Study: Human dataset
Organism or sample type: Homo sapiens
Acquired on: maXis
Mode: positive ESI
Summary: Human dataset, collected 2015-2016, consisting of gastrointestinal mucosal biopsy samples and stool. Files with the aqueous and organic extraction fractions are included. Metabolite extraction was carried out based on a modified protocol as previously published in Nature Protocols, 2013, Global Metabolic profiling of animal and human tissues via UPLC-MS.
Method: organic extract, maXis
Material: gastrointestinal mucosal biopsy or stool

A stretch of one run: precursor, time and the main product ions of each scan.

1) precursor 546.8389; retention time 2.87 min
m=102.066;h=29
m=129.100;h=25
m=133.084;h=100
m=141.101;h=15
m=144.074;h=26
m=177.110;h=22
m=177.114;h=22
m=192.044;h=15
m=199.001;h=21
m=223.041;h=16
m=261.126;h=20
m=261.157;h=55
m=297.078;h=15
m=309.163;h=18
m=337.204;h=15
m=375.193;h=16
m=479.233;h=18
m=545.271;h=22

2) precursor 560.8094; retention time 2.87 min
m=102.067;h=41
m=124.079;h=56
m=133.085;h=100
m=134.090;h=16
m=155.096;h=25
m=165.092;h=13
m=177.110;h=62
m=221.130;h=31
m=222.074;h=13
m=261.161;h=28
m=263.081;h=21
m=309.179;h=16
m=335.170;h=14
m=360.060;h=13
m=393.199;h=15
m=411.068;h=14
m=535.287;h=13
m=560.808;h=89

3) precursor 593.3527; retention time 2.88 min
m=89.058;h=14
m=102.068;h=40
m=124.082;h=26
m=129.104;h=18
m=131.071;h=13
m=133.088;h=95
m=144.080;h=67
m=146.095;h=17
m=155.099;h=15
m=166.092;h=25
m=175.101;h=21
m=177.115;h=100
m=199.094;h=17
m=213.089;h=13
m=221.141;h=15
m=261.159;h=17
m=265.169;h=26
m=435.220;h=14

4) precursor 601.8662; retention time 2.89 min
m=102.069;h=24
m=120.077;h=7
m=123.048;h=8
m=124.081;h=19
m=133.087;h=100
m=144.079;h=21
m=146.095;h=14
m=155.101;h=20
m=159.101;h=10
m=166.096;h=8
m=175.101;h=9
m=177.115;h=50
m=183.069;h=10
m=188.105;h=8
m=221.141;h=20
m=255.126;h=10
m=303.148;h=8
m=387.204;h=10

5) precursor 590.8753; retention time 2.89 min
m=124.083;h=27
m=129.104;h=24
m=133.087;h=100
m=142.099;h=17
m=144.078;h=24
m=146.079;h=16
m=155.100;h=30
m=159.100;h=17
m=168.103;h=16
m=177.113;h=61
m=182.057;h=18
m=199.127;h=16
m=245.073;h=28
m=261.167;h=26
m=270.974;h=17
m=301.096;h=18
m=309.165;h=20
m=441.867;h=24

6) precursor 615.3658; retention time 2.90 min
m=102.069;h=18
m=124.084;h=15
m=129.101;h=15
m=133.088;h=100
m=144.079;h=47
m=146.093;h=32
m=155.103;h=14
m=159.081;h=16
m=166.092;h=29
m=175.098;h=16
m=177.115;h=74
m=181.085;h=17
m=209.083;h=12
m=221.143;h=35
m=235.109;h=15
m=287.154;h=14
m=309.166;h=17
m=329.195;h=15

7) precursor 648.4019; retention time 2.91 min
m=102.069;h=29
m=111.074;h=11
m=124.083;h=21
m=131.071;h=8
m=133.088;h=100
m=134.092;h=15
m=144.079;h=25
m=146.096;h=24
m=155.101;h=24
m=159.105;h=8
m=166.091;h=9
m=177.116;h=58
m=188.107;h=8
m=199.128;h=9
m=210.119;h=8
m=221.144;h=12
m=645.359;h=8
m=645.866;h=6

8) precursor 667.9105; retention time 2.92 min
m=102.070;h=22
m=124.083;h=28
m=133.088;h=100
m=134.092;h=8
m=144.080;h=38
m=146.097;h=7
m=155.100;h=18
m=159.103;h=6
m=166.092;h=37
m=175.100;h=12
m=177.117;h=47
m=188.106;h=12
m=210.120;h=7
m=221.142;h=27
m=222.148;h=8
m=287.147;h=7
m=391.199;h=6
m=622.039;h=7

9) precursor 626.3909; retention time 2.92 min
m=125.993;h=4
m=133.090;h=9
m=177.118;h=4
m=212.922;h=4
m=393.982;h=3
m=394.980;h=4
m=414.985;h=4
m=456.002;h=4
m=456.995;h=4
m=457.989;h=3
m=479.000;h=6
m=540.021;h=5
m=541.020;h=11
m=542.023;h=7
m=559.030;h=4
m=622.038;h=4
m=623.046;h=100
m=624.046;h=41

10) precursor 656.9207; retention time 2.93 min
m=102.069;h=28
m=115.077;h=19
m=133.089;h=100
m=144.080;h=29
m=155.099;h=23
m=157.022;h=17
m=166.094;h=37
m=177.115;h=59
m=178.116;h=22
m=221.143;h=17
m=255.126;h=12
m=327.152;h=18
m=353.225;h=12
m=369.200;h=16
m=385.194;h=16
m=391.202;h=19
m=602.034;h=13
m=634.347;h=15

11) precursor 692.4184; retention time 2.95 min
m=102.069;h=30
m=111.073;h=17
m=124.081;h=31
m=133.087;h=100
m=134.091;h=19
m=144.075;h=35
m=146.094;h=21
m=175.098;h=14
m=177.113;h=43
m=188.100;h=14
m=199.130;h=19
m=210.119;h=15
m=222.140;h=12
m=244.128;h=15
m=309.178;h=14
m=540.009;h=26
m=602.018;h=17
m=689.888;h=23

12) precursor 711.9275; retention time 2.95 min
m=102.070;h=28
m=124.080;h=29
m=133.087;h=100
m=144.076;h=41
m=146.092;h=12
m=155.097;h=15
m=166.089;h=27
m=177.114;h=70
m=188.103;h=10
m=190.121;h=11
m=219.121;h=14
m=221.139;h=24
m=240.113;h=14
m=265.171;h=12
m=341.260;h=12
m=375.202;h=10
m=411.196;h=11
m=569.320;h=11

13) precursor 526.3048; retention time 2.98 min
m=102.067;h=22
m=124.081;h=25
m=133.086;h=100
m=134.088;h=9
m=138.033;h=9
m=139.033;h=9
m=144.079;h=40
m=146.094;h=22
m=155.101;h=14
m=166.091;h=21
m=175.095;h=9
m=177.113;h=52
m=178.118;h=7
m=218.099;h=8
m=221.139;h=20
m=232.132;h=8
m=393.211;h=9
m=481.263;h=8

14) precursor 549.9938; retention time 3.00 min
m=102.068;h=42
m=113.059;h=6
m=114.049;h=7
m=117.092;h=16
m=124.082;h=24
m=133.086;h=100
m=134.087;h=9
m=144.074;h=16
m=146.094;h=20
m=155.099;h=18
m=166.092;h=11
m=177.112;h=43
m=221.137;h=9
m=265.159;h=6
m=277.094;h=10
m=321.124;h=11
m=337.208;h=8
m=435.216;h=7

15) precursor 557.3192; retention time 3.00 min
m=102.068;h=41
m=122.063;h=13
m=124.080;h=29
m=131.068;h=12
m=133.086;h=100
m=144.077;h=30
m=146.094;h=16
m=155.099;h=14
m=166.089;h=21
m=175.098;h=15
m=177.112;h=56
m=188.104;h=13
m=221.140;h=15
m=277.095;h=11
m=325.161;h=17
m=393.204;h=15
m=481.252;h=15
m=525.288;h=19

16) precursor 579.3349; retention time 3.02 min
m=102.065;h=33
m=113.057;h=6
m=117.086;h=8
m=124.078;h=17
m=133.083;h=100
m=134.086;h=9
m=144.073;h=15
m=146.089;h=19
m=155.096;h=17
m=161.005;h=8
m=177.108;h=31
m=188.098;h=11
m=189.107;h=6
m=196.088;h=6
m=210.113;h=9
m=221.133;h=12
m=233.065;h=9
m=309.173;h=7

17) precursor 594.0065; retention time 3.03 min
m=102.065;h=46
m=111.075;h=14
m=124.077;h=24
m=133.083;h=100
m=134.085;h=10
m=144.075;h=13
m=146.089;h=23
m=152.054;h=8
m=155.097;h=10
m=166.085;h=17
m=174.065;h=10
m=175.092;h=7
m=177.107;h=36
m=188.100;h=9
m=221.131;h=15
m=325.198;h=7
m=393.192;h=7
m=437.221;h=7

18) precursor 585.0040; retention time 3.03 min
m=102.066;h=45
m=124.078;h=34
m=133.081;h=100
m=138.031;h=33
m=144.071;h=47
m=146.089;h=59
m=155.095;h=52
m=166.088;h=29
m=175.086;h=21
m=177.108;h=73
m=210.114;h=21
m=235.085;h=21
m=303.104;h=21
m=311.142;h=27
m=331.866;h=23
m=437.217;h=35
m=558.005;h=65
m=559.008;h=24

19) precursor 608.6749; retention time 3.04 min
m=102.063;h=57
m=124.076;h=19
m=131.061;h=11
m=133.081;h=100
m=134.083;h=15
m=142.087;h=17
m=144.068;h=26
m=146.089;h=27
m=155.092;h=18
m=166.085;h=25
m=168.098;h=14
m=177.104;h=45
m=215.014;h=14
m=221.128;h=24
m=232.119;h=19
m=297.143;h=13
m=371.213;h=13
m=391.185;h=12

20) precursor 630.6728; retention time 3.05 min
m=102.063;h=42
m=117.085;h=18
m=120.077;h=14
m=124.078;h=35
m=131.066;h=27
m=133.080;h=100
m=144.072;h=30
m=155.094;h=26
m=166.084;h=33
m=177.105;h=54
m=188.095;h=23
m=221.129;h=34
m=232.116;h=19
m=233.056;h=18
m=331.156;h=19
m=479.223;h=14
m=613.317;h=19
m=628.993;h=28

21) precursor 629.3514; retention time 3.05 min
m=102.062;h=22
m=133.080;h=100
m=144.072;h=28
m=155.095;h=14
m=166.083;h=29
m=177.104;h=37
m=181.048;h=13
m=189.097;h=13
m=193.104;h=13
m=216.006;h=17
m=221.131;h=28
m=256.047;h=17
m=325.151;h=16
m=327.185;h=20
m=339.195;h=17
m=412.320;h=13
m=548.324;h=14
m=569.286;h=13

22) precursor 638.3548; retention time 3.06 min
m=102.063;h=43
m=124.075;h=24
m=133.081;h=100
m=134.079;h=12
m=141.067;h=11
m=146.085;h=22
m=166.085;h=12
m=177.105;h=40
m=188.098;h=10
m=207.093;h=10
m=221.128;h=20
m=223.093;h=10
m=275.114;h=10
m=302.920;h=9
m=339.089;h=9
m=601.997;h=19
m=602.083;h=13
m=621.998;h=14

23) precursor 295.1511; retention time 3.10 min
m=105.068;h=26
m=116.964;h=14
m=121.098;h=13
m=135.081;h=13
m=137.094;h=18
m=151.077;h=21
m=153.016;h=13
m=159.008;h=19
m=166.046;h=13
m=179.067;h=17
m=179.102;h=23
m=179.996;h=37
m=198.004;h=31
m=207.991;h=65
m=221.110;h=23
m=221.130;h=12
m=226.002;h=18
m=238.001;h=100

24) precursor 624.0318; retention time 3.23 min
m=393.968;h=3
m=413.975;h=2
m=415.970;h=2
m=455.986;h=3
m=475.992;h=3
m=477.988;h=6
m=540.004;h=12
m=558.014;h=4
m=622.029;h=100
m=624.031;h=2

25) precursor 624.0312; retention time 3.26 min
m=393.969;h=3
m=455.985;h=3
m=475.993;h=3
m=477.987;h=5
m=540.004;h=11
m=558.015;h=4
m=622.029;h=100
m=624.031;h=2

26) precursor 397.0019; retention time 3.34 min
m=115.958;h=7
m=146.060;h=5
m=168.052;h=6
m=169.061;h=21
m=177.020;h=5
m=192.025;h=5
m=195.102;h=7
m=204.031;h=100
m=205.035;h=11
m=206.027;h=30
m=207.031;h=6
m=220.026;h=68
m=221.028;h=8
m=222.025;h=15
m=267.991;h=20
m=268.993;h=5
m=269.990;h=5
m=395.197;h=5

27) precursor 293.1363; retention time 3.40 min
m=99.045;h=15
m=105.069;h=43
m=133.065;h=100
m=134.070;h=41
m=149.080;h=23
m=180.020;h=25
m=183.010;h=38
m=184.017;h=15
m=189.025;h=33
m=190.028;h=15
m=193.004;h=38
m=195.006;h=13
m=198.076;h=14
m=201.025;h=27
m=207.033;h=44
m=225.042;h=52
m=237.150;h=34
m=243.051;h=36

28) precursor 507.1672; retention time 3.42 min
m=105.070;h=13
m=133.064;h=100
m=134.067;h=21
m=189.021;h=51
m=207.032;h=59
m=225.043;h=76
m=243.053;h=68
m=244.058;h=9
m=282.069;h=28
m=286.063;h=10
m=298.067;h=13
m=300.080;h=19
m=301.084;h=11
m=310.064;h=11
m=328.072;h=17
m=357.102;h=21
m=372.065;h=13
m=375.108;h=23

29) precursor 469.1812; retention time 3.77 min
m=133.068;h=21
m=137.074;h=9
m=160.975;h=12
m=163.113;h=9
m=165.095;h=10
m=185.006;h=15
m=206.995;h=10
m=231.990;h=10
m=238.892;h=10
m=265.034;h=11
m=283.073;h=10
m=301.107;h=13
m=307.143;h=10
m=319.118;h=20
m=319.232;h=9
m=467.228;h=10
m=467.486;h=10
m=469.182;h=100

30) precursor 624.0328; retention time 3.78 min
m=393.970;h=3
m=455.988;h=2
m=475.992;h=3
m=477.988;h=5
m=540.005;h=13
m=558.015;h=4
m=622.029;h=100
m=624.034;h=2

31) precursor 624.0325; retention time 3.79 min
m=331.953;h=2
m=393.970;h=3
m=413.975;h=2
m=415.971;h=2
m=455.986;h=3
m=475.992;h=3
m=477.988;h=5
m=540.004;h=12
m=541.007;h=2
m=558.015;h=4
m=622.029;h=100
m=624.030;h=2

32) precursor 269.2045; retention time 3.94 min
m=107.082;h=6
m=109.100;h=14
m=111.079;h=11
m=125.096;h=13
m=137.093;h=12
m=139.072;h=20
m=149.129;h=31
m=151.146;h=22
m=157.081;h=6
m=167.139;h=17
m=173.132;h=5
m=177.124;h=11
m=191.141;h=11
m=193.157;h=7
m=195.135;h=100
m=199.093;h=7
m=207.030;h=5
m=255.153;h=10

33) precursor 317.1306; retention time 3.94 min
m=109.102;h=15
m=135.110;h=18
m=139.074;h=21
m=150.133;h=19
m=151.145;h=19
m=153.094;h=16
m=167.139;h=30
m=168.145;h=18
m=177.124;h=23
m=187.064;h=18
m=193.152;h=15
m=195.135;h=95
m=196.136;h=43
m=237.146;h=18
m=255.152;h=21
m=256.161;h=19
m=277.136;h=100
m=278.137;h=39

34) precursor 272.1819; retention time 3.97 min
m=107.085;h=8
m=109.099;h=36
m=111.078;h=13
m=125.094;h=19
m=135.079;h=12
m=135.115;h=7
m=137.092;h=14
m=139.074;h=27
m=149.130;h=35
m=151.145;h=31
m=152.149;h=8
m=167.140;h=20
m=168.142;h=7
m=173.131;h=7
m=191.138;h=11
m=193.156;h=9
m=195.135;h=100
m=196.138;h=16

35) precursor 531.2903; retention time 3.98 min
m=104.053;h=4
m=163.111;h=3
m=209.117;h=3
m=224.090;h=4
m=261.078;h=5
m=266.197;h=5
m=277.078;h=4
m=277.140;h=100
m=277.180;h=13
m=278.144;h=13
m=279.120;h=5
m=279.152;h=8
m=299.112;h=4
m=304.966;h=3
m=366.025;h=4
m=369.203;h=5
m=389.225;h=4
m=417.179;h=3

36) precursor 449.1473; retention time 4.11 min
m=133.065;h=84
m=134.070;h=14
m=159.115;h=6
m=163.015;h=15
m=175.014;h=8
m=182.959;h=5
m=219.102;h=5
m=227.046;h=7
m=260.994;h=10
m=277.139;h=6
m=331.208;h=8
m=335.180;h=6
m=337.024;h=100
m=338.024;h=18
m=339.024;h=9
m=343.003;h=6
m=393.086;h=63
m=394.090;h=14

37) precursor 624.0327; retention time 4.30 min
m=331.953;h=2
m=393.969;h=3
m=415.971;h=2
m=455.986;h=3
m=475.992;h=3
m=477.988;h=6
m=540.004;h=12
m=558.015;h=5
m=622.028;h=100
m=624.031;h=3

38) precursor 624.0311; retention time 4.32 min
m=393.969;h=4
m=413.976;h=2
m=415.971;h=2
m=455.985;h=3
m=475.992;h=4
m=477.987;h=5
m=540.005;h=13
m=558.014;h=4
m=622.029;h=100
m=624.033;h=2

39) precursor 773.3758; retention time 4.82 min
m=175.014;h=8
m=231.078;h=5
m=275.067;h=5
m=331.130;h=100
m=332.133;h=18
m=333.135;h=3
m=387.193;h=67
m=388.195;h=15
m=389.197;h=2

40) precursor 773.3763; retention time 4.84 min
m=175.016;h=9
m=231.079;h=5
m=275.069;h=4
m=331.130;h=100
m=332.133;h=21
m=333.138;h=5
m=387.191;h=68
m=388.196;h=18
m=389.199;h=4
m=437.198;h=3

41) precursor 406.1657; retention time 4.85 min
m=101.061;h=11
m=147.015;h=6
m=175.015;h=79
m=176.019;h=16
m=181.023;h=8
m=216.040;h=6
m=227.044;h=16
m=231.076;h=19
m=240.089;h=6
m=275.067;h=17
m=293.169;h=8
m=297.085;h=6
m=309.117;h=6
m=331.129;h=100
m=332.133;h=14
m=387.188;h=11
m=388.194;h=12
m=389.199;h=6

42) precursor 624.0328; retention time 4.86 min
m=393.969;h=4
m=413.976;h=2
m=415.970;h=2
m=455.985;h=3
m=475.992;h=3
m=477.987;h=7
m=540.004;h=14
m=558.014;h=4
m=622.029;h=100
m=624.032;h=3

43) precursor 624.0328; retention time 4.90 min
m=331.954;h=2
m=393.969;h=3
m=413.976;h=2
m=415.972;h=3
m=455.986;h=3
m=475.991;h=3
m=477.987;h=5
m=540.004;h=14
m=558.015;h=4
m=622.029;h=100
m=624.032;h=2

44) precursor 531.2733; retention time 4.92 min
m=107.085;h=3
m=111.044;h=2
m=119.086;h=100
m=120.089;h=9
m=133.064;h=15
m=135.080;h=7
m=263.127;h=10

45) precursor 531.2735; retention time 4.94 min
m=104.060;h=2
m=107.085;h=4
m=111.043;h=2
m=117.069;h=3
m=118.085;h=4
m=119.085;h=100
m=120.088;h=10
m=129.054;h=3
m=133.064;h=19
m=134.067;h=2
m=135.080;h=14
m=263.127;h=13
m=264.129;h=2

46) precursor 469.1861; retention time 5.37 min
m=114.092;h=8
m=117.008;h=11
m=129.099;h=7
m=133.065;h=8
m=148.988;h=9
m=156.886;h=7
m=157.013;h=8
m=159.971;h=7
m=184.080;h=9
m=206.056;h=9
m=246.922;h=7
m=261.072;h=8
m=276.861;h=7
m=348.221;h=8
m=348.759;h=9
m=366.398;h=7
m=409.294;h=7
m=469.187;h=100

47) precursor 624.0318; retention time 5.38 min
m=331.953;h=2
m=393.970;h=4
m=413.975;h=3
m=415.971;h=2
m=455.986;h=3
m=475.992;h=4
m=477.988;h=5
m=540.005;h=14
m=558.015;h=5
m=622.029;h=100
m=624.033;h=2

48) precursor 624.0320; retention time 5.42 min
m=393.969;h=4
m=413.975;h=2
m=415.971;h=2
m=455.986;h=2
m=475.993;h=3
m=477.988;h=4
m=540.004;h=11
m=558.014;h=3
m=622.029;h=100
m=624.033;h=3

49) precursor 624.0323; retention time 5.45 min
m=331.953;h=2
m=393.970;h=4
m=413.975;h=3
m=415.970;h=2
m=455.986;h=3
m=475.993;h=3
m=477.989;h=6
m=540.005;h=13
m=541.008;h=2
m=558.015;h=5
m=622.029;h=100
m=624.030;h=3

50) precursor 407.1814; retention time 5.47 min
m=112.967;h=9
m=119.086;h=10
m=139.085;h=10
m=140.992;h=10
m=180.951;h=10
m=211.102;h=9
m=221.114;h=10
m=222.148;h=9
m=247.150;h=9
m=299.000;h=11
m=301.184;h=10
m=323.225;h=15
m=338.209;h=9
m=342.231;h=9
m=347.307;h=10
m=349.199;h=11
m=359.178;h=10
m=407.181;h=100

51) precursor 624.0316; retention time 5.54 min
m=393.970;h=3
m=413.976;h=2
m=415.971;h=2
m=455.985;h=3
m=475.992;h=4
m=477.988;h=6
m=540.005;h=13
m=558.015;h=4
m=622.028;h=100
m=624.031;h=3

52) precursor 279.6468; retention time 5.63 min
m=104.107;h=52
m=112.991;h=29
m=118.920;h=35
m=125.000;h=46
m=136.930;h=51
m=136.999;h=15
m=139.033;h=20
m=154.941;h=31
m=162.946;h=51
m=163.015;h=27
m=163.951;h=11
m=166.062;h=17
m=180.957;h=27
m=184.074;h=100
m=198.966;h=24
m=210.968;h=27
m=228.978;h=14
m=240.095;h=17

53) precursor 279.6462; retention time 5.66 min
m=104.105;h=63
m=112.989;h=67
m=118.920;h=46
m=124.997;h=44
m=131.001;h=51
m=135.924;h=23
m=136.931;h=54
m=139.033;h=21
m=154.948;h=20
m=161.129;h=21
m=162.946;h=100
m=180.956;h=69
m=184.074;h=96
m=192.955;h=20
m=198.968;h=54
m=210.968;h=19
m=224.101;h=20
m=241.104;h=19

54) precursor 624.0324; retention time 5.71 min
m=393.970;h=4
m=413.974;h=2
m=415.971;h=2
m=455.986;h=3
m=475.991;h=4
m=477.987;h=6
m=540.005;h=13
m=558.015;h=4
m=622.028;h=100
m=624.031;h=3

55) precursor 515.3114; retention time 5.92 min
m=104.107;h=46
m=146.980;h=17
m=162.946;h=5
m=179.113;h=4
m=184.071;h=3
m=212.052;h=3
m=236.984;h=4
m=240.101;h=5
m=254.992;h=3
m=313.273;h=21
m=359.174;h=4
m=449.192;h=4
m=459.245;h=100
m=460.250;h=17
m=478.326;h=5
m=479.325;h=7
m=485.773;h=6
m=515.317;h=5

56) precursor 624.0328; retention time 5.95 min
m=331.952;h=2
m=393.970;h=2
m=455.987;h=3
m=475.992;h=3
m=477.988;h=5
m=540.005;h=11
m=558.014;h=4
m=622.029;h=100
m=624.031;h=3

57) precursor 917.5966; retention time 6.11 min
m=155.011;h=5
m=198.051;h=4
m=216.062;h=12
m=265.252;h=4
m=266.283;h=16
m=284.293;h=11
m=308.292;h=7
m=339.288;h=100
m=340.291;h=24
m=364.260;h=5
m=419.254;h=6
m=420.286;h=14
m=438.297;h=78
m=439.300;h=14
m=462.296;h=27
m=480.307;h=92
m=481.310;h=27
m=482.310;h=4

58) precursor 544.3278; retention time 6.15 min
m=104.105;h=18
m=146.979;h=18
m=184.070;h=6
m=339.283;h=14
m=340.286;h=4
m=441.231;h=4
m=485.255;h=100
m=486.259;h=28
m=487.262;h=4
m=504.339;h=3
m=544.327;h=14

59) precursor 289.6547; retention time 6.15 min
m=98.983;h=21
m=104.106;h=32
m=112.993;h=20
m=124.998;h=43
m=166.057;h=21
m=170.911;h=32
m=184.071;h=100
m=188.922;h=20
m=196.926;h=68
m=206.920;h=33
m=214.938;h=35
m=223.993;h=27
m=237.989;h=50
m=240.097;h=57
m=255.999;h=68
m=259.007;h=25
m=269.002;h=21
m=274.012;h=24

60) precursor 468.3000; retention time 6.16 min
m=122.083;h=9
m=123.111;h=13
m=169.116;h=9
m=184.072;h=13
m=254.253;h=10
m=256.989;h=11
m=280.128;h=12
m=290.181;h=9
m=294.937;h=10
m=295.275;h=9
m=296.291;h=11
m=327.284;h=100
m=328.286;h=25
m=328.323;h=10
m=329.292;h=14
m=333.679;h=12
m=346.183;h=10
m=358.089;h=10

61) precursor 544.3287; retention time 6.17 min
m=104.105;h=27
m=105.108;h=2
m=146.979;h=25
m=184.071;h=6
m=339.284;h=16
m=340.287;h=4
m=441.229;h=3
m=485.256;h=100
m=486.259;h=25
m=487.266;h=5
m=504.333;h=4
m=544.328;h=17

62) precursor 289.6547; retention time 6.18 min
m=104.107;h=18
m=124.998;h=19
m=165.007;h=18
m=170.909;h=33
m=174.985;h=27
m=178.918;h=23
m=184.070;h=100
m=196.927;h=37
m=199.933;h=25
m=206.920;h=32
m=214.937;h=58
m=237.989;h=65
m=240.098;h=40
m=256.001;h=57
m=258.107;h=19
m=259.005;h=27
m=268.999;h=29
m=282.008;h=29

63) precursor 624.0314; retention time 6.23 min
m=331.954;h=2
m=393.970;h=3
m=413.976;h=2
m=415.971;h=2
m=455.985;h=2
m=475.993;h=3
m=477.987;h=6
m=540.004;h=13
m=558.015;h=4
m=622.029;h=100
m=624.031;h=2

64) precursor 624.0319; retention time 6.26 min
m=393.970;h=3
m=413.976;h=2
m=415.971;h=2
m=455.985;h=3
m=475.992;h=3
m=477.988;h=6
m=540.004;h=14
m=541.007;h=2
m=558.015;h=4
m=622.029;h=100
m=624.031;h=3

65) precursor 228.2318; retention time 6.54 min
m=100.930;h=21
m=101.925;h=14
m=101.947;h=11
m=117.936;h=11
m=118.941;h=40
m=118.964;h=11
m=119.086;h=10
m=122.094;h=11
m=135.948;h=12
m=137.992;h=11
m=143.957;h=18
m=145.928;h=23
m=162.936;h=10
m=163.939;h=14
m=163.970;h=11
m=182.954;h=15
m=186.097;h=10
m=228.231;h=100

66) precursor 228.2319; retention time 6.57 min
m=97.966;h=10
m=100.095;h=7
m=100.933;h=10
m=113.962;h=7
m=117.932;h=6
m=118.937;h=7
m=129.067;h=6
m=139.993;h=7
m=140.989;h=6
m=145.929;h=11
m=148.089;h=8
m=163.938;h=10
m=168.920;h=7
m=188.930;h=6
m=195.114;h=7
m=201.045;h=6
m=213.085;h=7
m=228.230;h=100

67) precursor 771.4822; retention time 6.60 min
m=129.099;h=3
m=129.128;h=4
m=133.083;h=6
m=141.063;h=3
m=147.126;h=3
m=179.114;h=4
m=184.071;h=8
m=193.125;h=3
m=247.197;h=3
m=285.007;h=4
m=319.872;h=4
m=422.856;h=3
m=462.446;h=3
m=516.097;h=3
m=572.911;h=4
m=588.787;h=4
m=594.681;h=3
m=771.482;h=100

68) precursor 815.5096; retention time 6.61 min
m=113.058;h=5
m=184.072;h=14
m=185.075;h=5
m=195.099;h=4
m=227.103;h=5
m=341.302;h=7
m=365.428;h=5
m=390.690;h=5
m=392.932;h=5
m=438.468;h=5
m=499.964;h=5
m=522.761;h=5
m=562.930;h=5
m=592.197;h=5
m=596.859;h=5
m=610.745;h=5
m=789.559;h=4
m=815.510;h=100

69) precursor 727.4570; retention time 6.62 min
m=115.092;h=2
m=133.087;h=2
m=184.071;h=4
m=249.016;h=2
m=309.198;h=2
m=337.292;h=2
m=339.804;h=2
m=382.898;h=2
m=397.917;h=2
m=457.075;h=2
m=461.792;h=2
m=526.221;h=2
m=568.111;h=2
m=572.140;h=2
m=620.144;h=2
m=642.381;h=2
m=718.432;h=2
m=727.457;h=100

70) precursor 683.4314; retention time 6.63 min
m=172.107;h=2
m=184.071;h=2
m=208.098;h=2
m=221.136;h=2
m=264.821;h=2
m=305.060;h=2
m=323.752;h=2
m=336.931;h=2
m=349.008;h=2
m=355.065;h=2
m=419.188;h=3
m=460.166;h=2
m=534.272;h=2
m=542.477;h=2
m=597.332;h=2
m=604.190;h=2
m=622.034;h=3
m=683.431;h=100

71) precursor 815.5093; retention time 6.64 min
m=126.066;h=4
m=134.090;h=3
m=177.110;h=6
m=184.072;h=14
m=186.084;h=3
m=283.128;h=3
m=292.237;h=5
m=319.044;h=3
m=341.305;h=5
m=342.304;h=3
m=419.185;h=5
m=480.987;h=3
m=531.615;h=3
m=573.611;h=4
m=663.491;h=3
m=764.515;h=3
m=812.557;h=4
m=815.509;h=100

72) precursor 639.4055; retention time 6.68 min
m=178.125;h=1
m=184.070;h=2
m=199.096;h=2
m=216.093;h=1
m=271.155;h=2
m=323.301;h=1
m=328.193;h=1
m=347.166;h=1
m=389.418;h=1
m=455.157;h=1
m=473.017;h=1
m=535.670;h=1
m=553.298;h=4
m=554.298;h=1
m=602.021;h=2
m=611.129;h=2
m=637.471;h=2
m=639.405;h=100

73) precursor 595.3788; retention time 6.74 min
m=112.055;h=1
m=156.076;h=2
m=184.073;h=1
m=227.123;h=1
m=243.120;h=2
m=257.133;h=1
m=259.113;h=1
m=301.141;h=1
m=331.170;h=1
m=347.163;h=1
m=393.086;h=1
m=509.267;h=2
m=510.276;h=2
m=511.282;h=1
m=514.318;h=1
m=566.236;h=1
m=576.647;h=1
m=595.379;h=100

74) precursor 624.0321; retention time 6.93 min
m=393.970;h=3
m=413.975;h=2
m=455.985;h=2
m=475.993;h=3
m=477.987;h=5
m=540.005;h=11
m=558.016;h=4
m=622.029;h=100
